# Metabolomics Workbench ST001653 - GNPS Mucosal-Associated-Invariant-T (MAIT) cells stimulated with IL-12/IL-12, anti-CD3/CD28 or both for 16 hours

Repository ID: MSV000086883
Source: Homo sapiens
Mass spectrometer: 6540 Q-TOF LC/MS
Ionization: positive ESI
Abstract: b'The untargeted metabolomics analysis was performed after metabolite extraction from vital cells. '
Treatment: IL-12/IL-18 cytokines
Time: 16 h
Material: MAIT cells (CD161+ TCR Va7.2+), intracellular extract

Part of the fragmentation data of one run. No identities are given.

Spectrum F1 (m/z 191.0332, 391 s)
80.0502:23 96.9590:30 128.9115:38 130.9017:50 130.9133:16 133.0054:100 152.8766:25 152.9024:33 175.1306:36 176.1107:15

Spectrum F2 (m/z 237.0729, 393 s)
163.9114:56 169.9160:34 171.1783:14 193.2106:6 209.0821:10 213.9016:100 213.9635:8 213.9991:3 221.0968:53

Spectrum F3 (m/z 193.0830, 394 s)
72.9383:35 84.0787:29 104.0706:24 104.9608:100 108.9616:71 135.8688:47 136.8984:45 149.9049:55 162.8992:40 180.9061:47

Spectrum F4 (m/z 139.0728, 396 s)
72.9356:44 72.9681:2 97.9690:100 98.9352:17 100.9321:45 109.8874:7

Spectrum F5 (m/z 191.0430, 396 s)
87.8806:24 104.9562:18 111.9362:100 122.9681:42 132.9028:94 134.9616:17 135.0913:72 143.1193:38 152.9027:35 172.9279:65

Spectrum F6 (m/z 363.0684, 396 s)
72.0436:85 90.9715:56 142.9375:71 144.9895:28 200.9337:54 262.1264:87 285.7999:36 303.7672:49 329.9184:39 363.0688:100

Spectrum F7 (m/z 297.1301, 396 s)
90.9035:52 162.9659:29 165.8349:47 166.9991:26 176.8836:100 187.0988:20 193.8870:26 239.0933:33 249.1433:44 260.9278:47

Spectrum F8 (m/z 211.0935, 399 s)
96.9354:73 96.9611:47 97.1205:19 101.9391:45 150.9052:19 151.9044:100 156.0078:12 179.0663:74 179.9120:18 180.8939:61

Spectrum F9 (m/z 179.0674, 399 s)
73.0276:50 95.9717:100 96.9723:18 100.9308:28 104.9489:34 108.9727:25 120.9157:26 120.9528:80 138.9626:52 147.0078:37

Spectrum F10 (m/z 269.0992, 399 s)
99.9765:37 115.0494:50 181.2210:16 224.9719:84 230.8134:100 230.8487:21 253.8163:15 269.0992:80

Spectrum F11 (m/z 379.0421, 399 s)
137.0294:6 176.0910:89 241.7742:15 277.2469:6 279.8731:57 300.7789:100 307.1505:16 317.7732:35 353.1395:8 372.9272:13

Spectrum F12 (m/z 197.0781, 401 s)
84.0813:29 84.9591:48 88.1160:14 96.9601:100 98.9378:41 114.9394:38 122.9660:54 122.9846:10 178.9101:10 193.8109:9

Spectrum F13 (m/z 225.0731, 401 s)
69.0679:100 70.0640:79 86.0947:60 112.9773:67 123.0111:82 138.9627:80 166.8975:69 166.9316:10 191.8900:25 199.8539:50

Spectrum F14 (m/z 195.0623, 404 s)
85.9448:54 92.9662:69 97.9687:33 109.9566:64 123.0386:34 134.9622:60 138.9636:80 151.8634:71 169.1325:100 178.0651:40

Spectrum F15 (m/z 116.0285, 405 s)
70.0648:64 71.9284:67 72.0795:49 72.9352:64 72.9864:100 73.0122:7 73.0241:5 73.8987:19 74.9309:43 90.9019:26

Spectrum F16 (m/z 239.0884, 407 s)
72.9359:50 74.9287:40 93.9736:70 130.9292:31 138.0521:38 153.0210:100 160.9174:26 161.0469:21 208.9919:27 222.9121:21

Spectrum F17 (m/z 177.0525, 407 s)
70.9404:23 72.0439:29 91.9787:38 109.9349:8 120.9531:100 121.0013:5 121.1621:4 132.0425:18 138.9630:52 147.1037:48

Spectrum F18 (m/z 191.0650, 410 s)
67.9460:73 84.9526:100 98.0841:54 98.9747:53 122.9683:51 128.9420:40 132.9017:62 149.8998:57 152.9024:93 175.9210:48

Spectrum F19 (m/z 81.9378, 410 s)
76.4839:3 77.0592:16 81.9363:100

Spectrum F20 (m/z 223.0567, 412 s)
93.0676:98 137.9617:45 138.1824:35 142.9323:38 148.9090:56 151.9210:100 164.1038:65 181.0005:63 184.8827:41 186.9375:36

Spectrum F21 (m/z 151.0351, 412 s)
64.9348:30 66.0173:34 67.0029:33 68.0159:38 68.9818:100 69.0904:8 70.9780:37 92.9000:56 103.0466:6 104.9575:28

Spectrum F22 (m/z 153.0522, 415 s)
60.9854:15 72.9355:33 81.0569:53 81.9584:40 86.0947:43 91.9589:29 104.9580:47 110.0699:100 116.9299:10 125.0786:51

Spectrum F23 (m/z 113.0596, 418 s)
64.0319:8 65.0368:15 70.0641:33 71.9529:39 71.9821:3 72.9368:100 72.9784:3 73.0152:8 75.0020:16 75.0262:26

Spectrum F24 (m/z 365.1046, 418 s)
238.0034:40 238.0203:18 271.8571:3 282.9009:22 283.7923:81 309.8304:60 309.8787:5 311.8192:100 365.1071:78

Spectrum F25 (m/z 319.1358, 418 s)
87.0972:52 108.9073:100 171.0328:50 184.9422:37 191.8337:53 209.0067:53 220.8639:48 238.8275:53 302.7489:14 319.1370:27

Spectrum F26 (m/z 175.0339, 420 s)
69.0180:100 92.8986:59 94.8979:36 104.9990:46 116.0673:38 118.9181:68 131.0433:51 132.9315:38 133.9249:29 160.0184:8

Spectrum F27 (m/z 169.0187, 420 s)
64.9691:60 88.9510:77 88.9825:61 120.9527:62 123.0107:60 129.9547:50 151.0098:100 152.9769:89 154.0640:71 169.0193:94

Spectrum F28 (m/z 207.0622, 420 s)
69.0688:14 81.0023:86 84.9585:94 100.9261:28 123.0090:39 147.8978:70 149.9046:65 163.0838:19 166.9062:8 169.0149:100

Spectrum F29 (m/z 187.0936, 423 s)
81.0006:43 86.9384:11 101.9633:100 162.8115:2 167.0219:16 167.0480:2 187.0922:9

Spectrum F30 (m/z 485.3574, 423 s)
184.1674:100 246.9158:29 332.8621:14 333.1471:16 337.9655:28 346.9059:12 352.0070:15 364.8415:17 373.2912:24 485.3582:76

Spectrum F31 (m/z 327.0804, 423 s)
64.0136:23 109.0470:49 146.8575:20 170.8658:27 175.0337:100 183.9119:19 196.0795:11 196.9138:28 220.8739:17 270.8740:15

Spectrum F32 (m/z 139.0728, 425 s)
60.9859:23 72.9369:40 78.9629:23 93.0451:28 95.9728:11 97.9694:100 98.9587:10 100.9302:99 101.0787:7 111.9944:16

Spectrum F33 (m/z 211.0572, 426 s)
96.9574:38 108.9602:32 112.0733:83 120.9497:64 123.0117:100 131.9290:62 138.9635:35 140.9656:89 151.0730:31 151.8749:52

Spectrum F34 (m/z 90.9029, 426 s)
61.1562:29 61.3272:5 70.9696:7 73.5361:17 78.0323:100 78.0703:9

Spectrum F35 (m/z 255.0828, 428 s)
84.9584:39 111.9953:59 122.9237:39 123.0541:59 145.9366:36 154.9780:100 168.9150:41 179.9840:36 196.9886:43 198.9267:40

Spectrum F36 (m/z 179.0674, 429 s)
70.9558:17 76.0624:18 95.9735:64 100.9331:10 112.9692:49 120.9523:69 122.9498:30 132.8855:31 134.8912:26 138.9639:100

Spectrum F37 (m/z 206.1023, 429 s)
84.9581:34 85.0298:76 104.0709:45 106.0583:49 109.0623:55 114.0927:63 144.9138:100 147.8974:70 147.9091:34 149.9004:56

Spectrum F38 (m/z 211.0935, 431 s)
61.0464:82 84.9591:96 96.9588:24 107.0477:26 111.1007:48 120.9518:73 138.9620:34 139.9919:42 152.9772:84 169.9019:100

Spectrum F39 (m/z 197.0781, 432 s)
70.9585:50 72.9360:60 97.0638:65 111.9777:50 140.9595:59 142.1225:56 153.9209:51 156.0885:67 179.1235:100 180.1128:55

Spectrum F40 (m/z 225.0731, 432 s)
72.9363:36 80.9475:19 98.9742:37 100.9320:22 112.9672:100 123.0279:33 125.1150:20 126.9694:69 138.9835:21 184.8831:17

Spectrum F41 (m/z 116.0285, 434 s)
68.9416:82 72.0795:52 72.9360:92 73.0758:8 75.0004:100 75.0267:7 75.9455:13 88.0121:43 90.9002:20

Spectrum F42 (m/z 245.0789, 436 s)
84.9572:42 113.8733:66 114.0120:78 125.0237:87 139.1390:28 140.9832:61 148.9745:21 159.1325:24 186.9084:100 202.1759:35

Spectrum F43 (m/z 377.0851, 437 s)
96.9945:14 98.0320:16 137.0250:25 152.0537:11 176.8678:10 190.0521:25 221.0475:12 261.1398:12 341.7462:12 377.0835:100

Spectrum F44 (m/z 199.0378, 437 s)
62.0587:45 67.0548:17 69.0427:23 78.0398:29 81.0673:9 84.9583:11 95.0483:10 96.9593:10 102.0912:100 117.9341:19

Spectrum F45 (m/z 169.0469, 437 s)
82.9787:89 88.9072:100 88.9501:66 90.9918:95 97.0272:78 98.9365:96 108.9756:61 111.0440:76 112.9548:84 122.9639:47

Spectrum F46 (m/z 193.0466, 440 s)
67.9336:16 74.9279:34 85.9461:26 117.0953:8 122.9682:100 152.9172:19 154.9084:39 176.9080:35 177.1971:8 180.9085:53

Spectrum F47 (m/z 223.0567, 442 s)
84.9737:30 96.9360:39 97.9441:34 113.0026:51 136.9319:57 137.9637:35 145.9102:100 150.0265:33 168.1360:66 180.1567:19

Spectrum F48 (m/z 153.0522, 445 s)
60.0237:17 67.9338:46 68.0460:86 68.9417:51 70.9801:100 72.9344:50 92.9653:41 95.0471:22 104.9588:20 126.9694:58

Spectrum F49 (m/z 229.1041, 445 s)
125.9779:11 137.0958:53 137.1582:33 139.9722:51 156.8876:41 157.0795:99 170.8728:10 179.9857:100 180.0240:8 229.1031:79

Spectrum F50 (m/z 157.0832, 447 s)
60.9849:16 70.9557:17 71.9291:34 72.9862:76 88.0137:25 88.9795:16 96.9591:51 115.0531:21 116.9758:100 132.0843:26

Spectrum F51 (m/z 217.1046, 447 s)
67.0548:57 70.9576:98 84.9575:26 84.9709:26 112.9670:56 113.9729:73 114.9841:100 129.0196:36 138.9348:28 153.0652:44

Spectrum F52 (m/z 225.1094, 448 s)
84.9733:24 93.9739:60 97.9672:100 111.9965:77 114.1104:12 146.8604:78 150.9636:14 151.9983:90 166.9786:35 184.8864:48

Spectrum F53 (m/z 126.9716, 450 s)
66.0186:100 70.9805:94 83.9915:24 85.0632:88 86.9653:31 88.9508:47 88.9774:58 93.9959:27 97.0322:22 98.9623:95

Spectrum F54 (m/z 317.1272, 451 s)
72.0801:30 84.9594:100 96.9938:30 102.0898:18 136.0595:15 143.0013:63 183.9445:16 215.0083:9 240.8737:32 249.0553:39

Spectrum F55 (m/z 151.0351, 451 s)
66.0171:100 68.9816:78 70.9589:81 71.9277:17 82.9567:20 96.9377:45 102.0112:45 109.9677:63 112.9696:27 136.0480:20

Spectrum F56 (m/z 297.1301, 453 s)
120.9059:37 133.0850:34 147.0805:60 168.8644:46 177.0366:34 204.8924:63 220.8754:82 239.0868:100 240.0672:34 283.1363:39

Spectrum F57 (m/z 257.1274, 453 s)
84.9583:20 93.0552:22 113.9768:16 114.9842:27 137.9607:23 141.0467:28 157.9643:100 158.9741:16 199.0958:36 232.8416:53

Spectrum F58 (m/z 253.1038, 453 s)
127.8867:92 137.9604:88 167.0094:100 168.9833:61 170.9233:24 177.0063:68 179.9039:58 186.0865:16 200.8817:35 208.9007:14

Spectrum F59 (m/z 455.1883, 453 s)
85.0935:5 176.0934:72 243.0419:100 243.0845:11 282.8594:22 304.9290:8 340.9998:80 341.0842:5 440.5139:5 455.1823:65

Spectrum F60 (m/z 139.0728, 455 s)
66.9838:10 72.9358:30 72.9587:3 93.0452:16 95.0588:23 96.9353:14 97.9690:100 100.9315:32 120.9546:10 121.0409:19

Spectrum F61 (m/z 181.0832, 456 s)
68.9612:6 95.9733:14 96.9737:3 97.0663:3 97.9682:100 98.0102:3 100.9320:40 122.9698:3 123.0420:5 137.0549:5

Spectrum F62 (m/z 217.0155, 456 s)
70.9566:8 84.9595:19 101.9492:12 112.9918:9 114.9838:100 128.9423:7 129.0218:9 141.0470:17 150.9104:12 171.0061:7

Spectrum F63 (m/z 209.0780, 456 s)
84.9585:52 112.9738:51 114.9832:58 121.0213:52 124.1092:39 149.9072:39 150.9125:97 152.9019:50 152.9815:69 170.1145:100

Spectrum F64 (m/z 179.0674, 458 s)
82.9457:4 87.8612:4 95.9508:39 95.9741:76 96.0156:3 120.9530:100 121.0051:8 123.0407:45 136.1074:33 139.8662:2

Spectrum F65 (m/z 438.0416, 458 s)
145.0581:68 209.0526:64 254.0741:45 296.0833:59 340.2538:71 346.3754:100 362.0463:46 365.3826:54 386.8073:55 438.0453:55

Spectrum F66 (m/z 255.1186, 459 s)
69.9842:77 84.9588:100 113.9732:34 175.0697:38 182.1178:78 198.9273:51 200.8793:32 207.8809:52 216.9420:39 255.1204:46

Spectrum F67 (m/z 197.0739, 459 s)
72.9367:89 80.9475:32 87.9595:51 95.0843:73 113.9646:54 115.9382:37 117.9340:33 122.9475:60 180.1194:100 181.1136:88

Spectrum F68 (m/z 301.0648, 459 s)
79.0517:60 81.0683:19 102.0910:100 132.9920:20 167.0308:11 189.9188:13 241.8828:23 249.8303:15 262.8303:9 301.0648:50

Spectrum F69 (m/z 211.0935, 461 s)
92.9649:51 98.9764:13 131.9065:20 136.9519:16 138.9838:100 152.9795:51 154.9819:26 191.8428:92 191.8690:20 209.1920:15

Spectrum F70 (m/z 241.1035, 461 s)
76.9282:74 84.9598:82 96.9593:77 130.9780:66 138.0911:59 153.0851:45 191.8743:100 224.1222:42 225.0984:60 241.1069:72

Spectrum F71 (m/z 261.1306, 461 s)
84.9606:100 116.0713:65 144.9142:26 159.0374:55 159.0784:4 171.0619:41 171.1041:3 261.1281:74

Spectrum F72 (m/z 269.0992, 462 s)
66.0379:32 121.0646:76 123.9785:100 180.9340:85 189.0418:39 209.8739:25 223.0918:18 228.9779:43 250.9112:17 252.9041:62

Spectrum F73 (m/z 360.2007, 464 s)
85.0641:33 99.0452:17 101.0202:17 123.1160:16 124.0828:13 184.1736:17 220.0806:62 260.1121:100 274.8378:15 360.2036:41

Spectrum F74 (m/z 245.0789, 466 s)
74.9302:52 90.9016:100 112.0512:64 124.0067:49 124.0361:39 170.0806:82 181.0531:36 184.0001:27 185.8793:30 207.8248:33

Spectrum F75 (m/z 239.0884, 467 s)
84.9579:49 115.0762:85 130.8722:44 134.0575:79 134.0944:100 153.0246:38 153.0863:56 170.8657:49 223.0946:63 225.0530:92

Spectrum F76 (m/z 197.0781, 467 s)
81.9535:18 96.9601:18 102.0894:100 109.0602:54 113.9638:83 114.1216:33 115.9399:36 121.0973:33 122.1074:47 124.0840:56

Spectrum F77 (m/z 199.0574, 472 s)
64.0133:42 81.0683:29 84.0794:31 84.9595:50 102.0908:100 113.9633:27 115.9600:34 124.9388:50 150.9647:51 156.0792:46

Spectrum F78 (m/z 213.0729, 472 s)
92.9660:70 96.9603:84 104.9481:46 130.9780:100 131.0265:5 139.0756:87 141.9615:95 149.1793:10 170.1553:43 180.1191:25

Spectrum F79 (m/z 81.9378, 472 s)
65.6998:37 66.8973:9 81.9366:100

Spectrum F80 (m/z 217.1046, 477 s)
80.9469:39 93.0695:30 96.9585:23 104.0096:49 106.9466:32 111.0429:48 113.9581:16 160.0545:48 180.9173:24 217.1039:100

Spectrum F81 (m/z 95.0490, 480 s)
70.0647:100 79.1861:8 95.0519:34

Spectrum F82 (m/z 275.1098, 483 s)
120.9982:13 141.9583:24 157.8962:16 160.8837:17 197.0710:14 209.9701:15 231.0841:10 232.0899:10 259.1112:32 275.1098:100

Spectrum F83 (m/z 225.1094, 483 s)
80.9637:93 85.0627:55 97.9460:100 114.0066:60 114.0911:69 119.0466:49 123.0827:70 137.0043:39 167.9772:48 184.0409:38

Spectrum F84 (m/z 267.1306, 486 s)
108.9610:41 113.9427:19 137.0428:22 139.9993:38 151.0050:26 156.8907:33 175.1197:22 183.0074:37 206.1526:22 267.1284:100

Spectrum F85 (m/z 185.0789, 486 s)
61.0276:32 84.9577:39 97.0635:70 98.9598:96 99.9685:100 100.9676:51 101.9660:35 116.9685:40 144.9163:45 151.0251:48

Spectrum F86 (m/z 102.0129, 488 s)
60.9545:2 60.9862:100 61.0177:3 72.9440:25 73.9375:11

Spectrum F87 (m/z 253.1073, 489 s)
84.0815:100 84.1074:9 96.9188:62 98.9736:64 137.9606:45 137.9881:4 140.9155:26 145.0570:45 165.1818:7 199.7794:14

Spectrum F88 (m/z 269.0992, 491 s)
72.9356:25 84.9578:42 88.0767:42 100.9465:28 103.0370:37 112.9012:30 135.8696:42 149.0562:25 253.1016:41 269.0965:100

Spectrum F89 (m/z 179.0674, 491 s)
60.9854:35 82.0163:23 82.0710:30 95.9732:100 106.0645:44 120.9525:50 138.9638:71 139.0073:84 140.9598:16 150.9596:25

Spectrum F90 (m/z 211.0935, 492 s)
92.9632:100 93.0033:6 96.9597:73 100.0881:16 108.0439:81 111.0974:64 111.1197:13 137.0260:38 152.8997:75 154.0583:35

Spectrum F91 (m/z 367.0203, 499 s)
84.9574:23 123.0772:17 149.0006:56 206.1442:33 281.7800:100 305.8243:38 314.8522:25 331.6821:18 331.9353:16 341.1534:47

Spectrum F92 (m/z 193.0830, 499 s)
102.0906:80 104.9586:24 107.0463:48 111.0771:100 114.9350:28 145.0486:31 147.0582:36 157.9232:72 165.9350:71 177.8883:48

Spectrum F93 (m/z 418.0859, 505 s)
102.0907:81 136.0625:65 154.9513:100 177.0639:81 179.0462:83 197.1259:89 294.7986:91 314.9045:42 316.8725:44 418.0830:66

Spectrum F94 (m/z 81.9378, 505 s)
66.1616:7 66.5108:7 81.9359:100

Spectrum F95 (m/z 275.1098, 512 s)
60.0425:3 100.9280:2 100.9888:9 124.9885:3 145.0169:3 189.0464:10 192.8425:2 217.1021:18 233.0662:4 275.1097:100

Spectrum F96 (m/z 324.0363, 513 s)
67.0006:19 95.0346:28 127.0068:17 145.0190:10 190.0421:10 234.0703:11 266.8819:13 278.1011:12 279.0961:12 324.0362:100

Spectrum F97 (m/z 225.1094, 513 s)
74.9292:95 88.9809:52 97.9455:78 100.9895:69 120.9720:36 133.0657:61 134.9877:100 137.0236:60 146.0533:55 225.1081:75

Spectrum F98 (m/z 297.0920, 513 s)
62.9821:16 71.0500:41 84.0795:18 97.9801:11 154.0058:25 165.0467:16 209.0757:12 229.1022:12 256.1052:13 297.0894:100

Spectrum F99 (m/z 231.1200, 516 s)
70.9803:20 72.0792:38 111.8921:11 126.0555:29 150.9129:32 163.0777:18 172.9890:30 179.1169:17 179.9818:58 231.1187:100

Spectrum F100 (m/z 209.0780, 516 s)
89.0584:94 95.0839:72 96.9352:33 106.9979:30 122.9663:100 135.8683:37 137.9606:83 147.0092:56 165.0994:34 169.1007:31
